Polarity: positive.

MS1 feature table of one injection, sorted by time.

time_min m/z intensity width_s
16.47 517.437 1.5e1 4
16.47 530.837 1.5e1 5
16.47 543.445 1.4e1 4
16.47 463.356 1.4e1 5
16.47 542.436 1.3e1 4
16.48 546.493 5.9e1 8
16.48 522.496 5.5e1 20
16.48 623.603 5.2e1 5
16.48 744.728 2.3e1 4
16.48 511.495 2.0e1 3
16.49 574.522 6.3e1 11
16.49 560.508 5.2e1 5
16.49 732.703 2.7e1 4
16.49 401.928 2.5e1 9
16.49 519.453 2.2e1 6
16.49 537.911 2.0e1 5
16.49 139.988 1.5e1 3
16.50 675.644 4.9e1 9
16.50 629.562 4.3e1 4
16.50 655.584 2.9e1 4
16.50 143.067 2.5e1 20
16.50 313.232 2.3e1 9
16.50 421.324 1.5e1 3
16.51 643.581 3.6e1 4
16.51 482.450 2.7e1 4
16.51 744.567 2.4e1 6
16.51 740.685 2.0e1 7
16.52 397.320 6.6e1 5
16.52 676.652 6.3e1 7
16.52 631.581 5.9e1 5
16.52 581.566 5.8e1 9
16.52 265.958 5.7e1 12
16.52 656.601 5.1e1 5
16.52 541.543 3.8e1 8
16.52 494.457 3.3e1 2
16.52 525.508 3.1e1 9
16.52 557.456 1.6e1 4
16.52 438.388 1.2e1 3
16.52 597.591 4.1e1 7
16.52 702.855 2.7e1 12
16.52 697.622 2.4e1 5
16.52 605.890 1.8e1 4
16.52 762.716 1.8e1 4
16.52 706.503 1.7e1 3
16.53 690.679 6.2e1 7
16.53 642.584 5.8e1 12
16.53 605.563 5.8e1 17
16.53 146.982 3.2e1 4
16.53 634.860 3.1e1 6
16.53 558.502 2.7e1 7
16.53 742.692 2.7e1 4
16.53 693.677 2.7e1 3
16.53 513.512 2.5e1 7
16.53 575.402 2.0e1 5
16.53 399.297 1.9e1 6
16.54 678.658 6.5e1 5
16.54 508.476 4.6e1 17
16.54 520.471 3.9e1 5
16.54 537.507 3.8e1 8
16.54 561.498 3.4e1 4
16.54 599.518 3.4e1 8
16.54 708.711 3.3e1 5
16.54 685.624 2.9e1 7
16.54 184.985 1.7e1 6
16.55 688.658 5.0e1 4
16.55 651.626 4.8e1 5
16.55 533.479 3.1e1 3
16.55 519.445 2.6e1 7
16.55 547.486 2.5e1 4
16.55 421.330 1.5e1 6
16.56 656.586 5.7e1 5
16.56 692.676 5.1e1 6
16.56 718.697 3.5e1 6
16.56 689.642 3.2e1 4
16.56 466.424 1.8e1 6
16.56 828.698 9.1e0 5
16.57 510.494 5.9e1 11
16.57 659.606 4.2e1 4
16.57 545.465 2.1e1 5
16.57 470.465 2.1e1 5
16.57 529.524 1.1e1 6
16.57 464.409 1.1e1 4
16.57 362.922 6.3e1 12
16.57 666.664 5.9e1 9
16.57 565.534 5.3e1 10
16.57 505.433 1.8e1 8
16.58 406.328 6.1e1 4
16.58 645.600 5.0e1 6
16.58 629.548 4.0e1 8
16.58 494.452 3.3e1 3
16.58 555.563 3.2e1 5
16.58 717.673 2.6e1 8
16.58 511.490 2.5e1 3
16.58 766.734 2.3e1 5
16.58 518.452 2.1e1 3
16.58 713.657 2.0e1 5
16.58 186.146 1.8e1 5
16.58 143.961 1.7e1 10
16.59 548.501 6.4e1 7
16.59 609.603 5.7e1 6
16.59 583.589 4.3e1 7
16.59 668.579 3.4e1 4
16.59 492.453 2.5e1 6
16.59 447.895 2.2e1 4
16.59 519.454 2.1e1 4
16.60 572.507 3.9e1 3
16.60 482.466 3.0e1 9
16.60 527.531 2.0e1 7
16.60 517.424 1.7e1 8
16.60 619.441 1.7e1 4
16.61 674.645 6.5e1 19
16.61 589.530 5.9e1 22
16.61 672.632 5.9e1 8
16.61 574.524 5.8e1 11
16.61 633.599 5.6e1 5
16.61 649.634 5.4e1 6
16.61 581.575 5.2e1 9
16.61 498.893 4.8e1 29
16.61 704.698 3.8e1 4
16.61 401.937 2.4e1 4
16.61 838.838 2.0e1 7
16.61 555.437 1.1e1 4
16.62 536.498 5.9e1 3
16.62 413.267 4.7e1 8
16.62 601.537 4.6e1 11
16.62 628.569 4.6e1 6
16.62 496.482 3.9e1 6
16.62 561.508 3.9e1 5
16.62 703.685 2.5e1 5
16.62 514.521 2.1e1 4
16.62 759.740 1.2e1 4
16.63 526.516 6.4e1 14
16.63 624.623 6.3e1 3
16.63 586.516 4.3e1 8
16.63 547.495 2.6e1 4
16.63 506.469 2.4e1 4
16.63 487.360 2.2e1 6
16.63 490.422 2.0e1 5
16.63 637.626 5.5e1 9
16.63 566.883 4.9e1 12
16.63 529.400 4.5e1 3
16.63 549.497 4.1e1 8
16.63 469.917 3.2e1 7
16.63 559.483 2.8e1 3
16.63 543.447 1.8e1 8
16.63 136.019 1.6e1 8
16.63 457.305 1.5e1 4
16.64 675.660 3.0e1 5
16.64 598.500 2.7e1 4
16.64 530.453 2.6e1 10
16.64 742.717 2.4e1 7
16.64 107.965 1.4e1 5
16.65 265.958 6.3e1 7
16.65 623.614 5.5e1 11
16.65 498.900 4.2e1 5
16.65 535.490 3.1e1 6
16.65 523.492 2.6e1 6
16.65 599.499 2.4e1 5
16.65 626.178 1.7e1 4
16.65 729.685 1.6e1 4
16.66 577.532 5.0e1 11
16.66 397.315 4.6e1 5
16.66 539.526 3.9e1 14
16.66 625.637 3.1e1 4
16.66 558.478 2.7e1 4
16.66 521.471 2.6e1 5
16.66 625.185 2.6e1 5
16.66 713.639 1.8e1 3
16.68 593.568 6.5e1 3
16.68 642.574 5.2e1 10
16.68 718.698 3.9e1 4
16.68 514.526 3.2e1 5
16.68 625.511 2.3e1 4
16.68 530.835 2.1e1 4
16.68 607.583 6.5e1 6
16.68 645.597 4.5e1 3
16.68 654.583 3.9e1 7
16.68 615.118 3.2e1 3
16.68 938.774 1.4e1 4
16.69 611.178 5.9e1 6
16.69 546.491 4.8e1 5
16.69 673.623 4.5e1 5
16.69 643.572 4.4e1 11
16.69 805.535 4.4e1 3
16.69 675.635 4.4e1 5
16.69 422.325 3.3e1 4
16.69 518.460 2.8e1 7
16.69 421.323 2.2e1 3
16.70 658.603 5.3e1 3
16.70 612.162 4.0e1 6
16.71 595.590 5.8e1 8
16.71 617.565 5.6e1 6
16.71 641.567 4.1e1 5
16.71 665.664 4.1e1 6
16.71 659.615 4.0e1 4
16.71 490.432 1.0e1 4
16.72 579.553 6.3e1 8
16.72 482.463 3.0e1 11
16.72 484.484 2.8e1 6
16.72 685.432 2.7e1 4
16.72 760.712 2.6e1 5
16.73 566.884 5.0e1 10
16.74 593.565 6.2e1 5
16.74 628.571 5.8e1 4
16.74 603.546 5.4e1 5
16.74 657.592 4.6e1 19
16.74 673.861 2.2e1 4
16.74 471.326 1.7e1 5
16.74 186.145 1.6e1 4
16.74 663.635 6.1e1 12
16.74 692.686 5.7e1 4
16.74 362.921 5.5e1 12
16.74 609.595 5.4e1 8
16.74 647.617 5.3e1 4
16.74 558.497 4.3e1 4
16.74 696.649 4.0e1 3
16.74 535.486 3.7e1 7
16.74 544.478 2.8e1 5
16.74 695.598 2.4e1 3
16.74 111.016 1.6e1 11
16.75 661.634 4.9e1 6
16.75 103.954 2.6e1 11
16.75 441.332 1.7e1 4
16.76 617.558 5.5e1 5
16.76 487.362 3.1e1 4
16.76 717.692 2.7e1 5
16.76 507.459 2.5e1 4
16.76 751.759 2.3e1 7
16.76 766.728 2.2e1 4
16.76 102.069 1.5e1 6
16.76 502.428 1.1e1 4
16.77 567.555 5.8e1 8
16.77 701.638 3.0e1 3
16.77 516.446 2.5e1 6
16.77 879.725 2.3e1 2
16.78 675.644 4.3e1 5
16.78 521.476 3.0e1 5
16.78 575.403 2.4e1 5
16.78 492.443 2.2e1 6
16.78 772.740 1.9e1 4
16.79 649.626 6.1e1 10
16.79 563.520 5.1e1 8
16.79 586.513 4.6e1 3
16.79 515.377 2.2e1 3
16.79 143.061 1.7e1 3
16.79 637.619 6.6e1 9
16.79 595.580 6.6e1 5
16.79 630.575 6.4e1 3
16.79 619.588 5.9e1 6
16.79 669.595 3.9e1 5
16.79 494.470 3.1e1 4
16.80 607.579 6.3e1 5
16.80 617.568 6.1e1 10
16.80 645.603 5.4e1 6
16.80 537.503 4.4e1 8
16.80 498.889 4.3e1 19
16.80 498.492 3.6e1 4
16.80 558.478 3.3e1 3
16.80 399.295 2.3e1 7
16.80 243.938 1.9e1 5
16.81 626.562 5.9e1 6
16.81 534.492 5.5e1 6
16.81 496.470 4.4e1 7
16.81 584.602 2.9e1 4
16.81 129.989 2.7e1 4
16.81 477.401 1.2e1 3
16.82 642.583 5.7e1 5
16.82 619.575 5.6e1 7
16.82 684.636 4.4e1 5
16.82 599.519 3.7e1 12
16.82 712.646 3.4e1 11
16.82 627.540 3.4e1 4
16.82 696.624 3.4e1 6
16.82 525.511 3.2e1 5
16.82 559.488 3.0e1 13
16.82 401.935 2.6e1 4
16.82 569.439 1.3e1 3
16.83 551.522 5.1e1 27
16.83 546.491 4.1e1 6
16.83 689.656 3.8e1 11
16.84 522.491 6.3e1 11
16.84 508.478 5.2e1 4
16.84 598.597 4.5e1 8
16.84 572.508 4.2e1 6
16.84 730.698 3.9e1 6
16.84 338.338 2.8e1 7
16.84 707.664 2.5e1 6
16.84 500.513 2.2e1 5
16.84 397.308 2.0e1 3
16.84 102.125 1.5e1 5
16.84 635.616 6.6e1 4
16.84 609.596 6.2e1 14
16.84 631.583 5.6e1 16
16.84 506.465 3.0e1 3
16.84 788.744 1.5e1 3
16.84 752.679 1.4e1 3
16.85 678.669 6.0e1 4
16.85 574.519 5.6e1 10
16.85 553.544 5.4e1 6
16.85 583.584 4.5e1 6
16.85 556.571 3.8e1 7
16.85 529.418 2.5e1 4
16.86 628.565 6.1e1 8
16.86 645.594 5.3e1 5
16.86 575.518 5.2e1 4
16.86 694.681 5.0e1 7
16.86 547.483 3.6e1 19
16.86 518.466 2.8e1 6
16.86 571.474 2.0e1 4
16.86 741.864 1.8e1 17
16.87 595.591 6.5e1 6
16.87 391.283 4.5e1 10
16.87 718.694 3.3e1 5
16.87 717.681 2.1e1 4
16.87 870.757 2.0e1 9
16.88 536.511 6.3e1 12
16.88 406.327 5.4e1 14
16.88 679.666 3.7e1 5
16.88 527.530 2.5e1 5
16.88 480.455 2.3e1 6
16.88 136.018 1.5e1 4
16.89 647.610 5.9e1 18
16.89 634.870 3.3e1 4
16.89 541.544 2.9e1 5
16.89 683.597 2.7e1 3
16.89 756.722 2.6e1 4
16.89 597.486 2.3e1 7
16.89 727.674 2.0e1 5
16.89 751.528 1.3e1 6
16.90 603.560 5.8e1 3
16.90 661.625 5.8e1 6
16.90 643.566 5.2e1 6
16.90 615.537 4.8e1 4
16.90 565.533 4.7e1 11
16.90 716.678 4.3e1 6
16.90 535.493 3.7e1 4
16.90 514.518 2.4e1 6
16.90 838.812 2.2e1 3
16.90 541.109 5.6e1 4
16.90 654.588 4.6e1 5
16.90 586.528 4.5e1 7
16.90 542.456 2.2e1 6
16.90 551.176 1.6e1 6
16.90 938.743 1.6e1 5
16.90 740.700 1.5e1 6
16.90 170.094 1.3e1 7
16.90 456.449 1.3e1 7
16.91 558.494 4.0e1 5
16.91 699.643 3.0e1 8
16.91 143.068 2.5e1 10
16.92 673.626 4.5e1 4
16.92 641.554 3.7e1 4
16.92 569.452 1.7e1 5
16.93 603.545 5.4e1 8
16.93 701.655 3.7e1 6
16.93 487.366 2.9e1 5
16.93 129.986 2.8e1 8
16.93 486.498 1.8e1 6
16.93 490.430 1.6e1 4
16.93 102.071 1.2e1 7
16.94 588.542 6.4e1 7
16.94 659.604 5.2e1 4
16.94 563.523 4.5e1 7
16.94 734.754 3.6e1 5
16.94 697.624 3.6e1 2
16.94 537.896 3.0e1 4
16.94 774.760 2.5e1 3
16.94 500.517 2.1e1 4
16.94 186.146 1.8e1 7
16.95 414.273 4.8e1 7
16.95 629.569 4.7e1 12
16.95 653.661 2.9e1 6
16.95 506.469 2.9e1 5
16.95 570.482 2.6e1 3
16.95 742.734 2.4e1 3
16.95 407.317 2.0e1 3
16.95 485.358 1.8e1 6
16.95 565.541 6.0e1 11
16.95 548.502 5.9e1 5
16.95 605.557 5.9e1 4
16.95 704.686 5.1e1 5
16.95 498.896 4.9e1 8
16.95 508.470 4.5e1 7
16.95 587.509 3.7e1 7
16.95 542.555 3.2e1 5
16.95 355.273 2.2e1 6
16.96 579.554 6.6e1 8
16.96 692.685 5.8e1 6
16.96 539.517 5.3e1 5
16.96 687.639 4.6e1 8
16.96 520.480 4.2e1 6
16.96 717.667 2.5e1 4
16.96 740.692 1.9e1 4
16.97 614.547 4.8e1 6
16.97 391.276 3.3e1 5
16.97 584.604 3.1e1 5
16.97 709.600 2.9e1 4
16.97 625.514 2.8e1 6
16.97 399.306 2.7e1 10
16.97 530.467 2.7e1 4
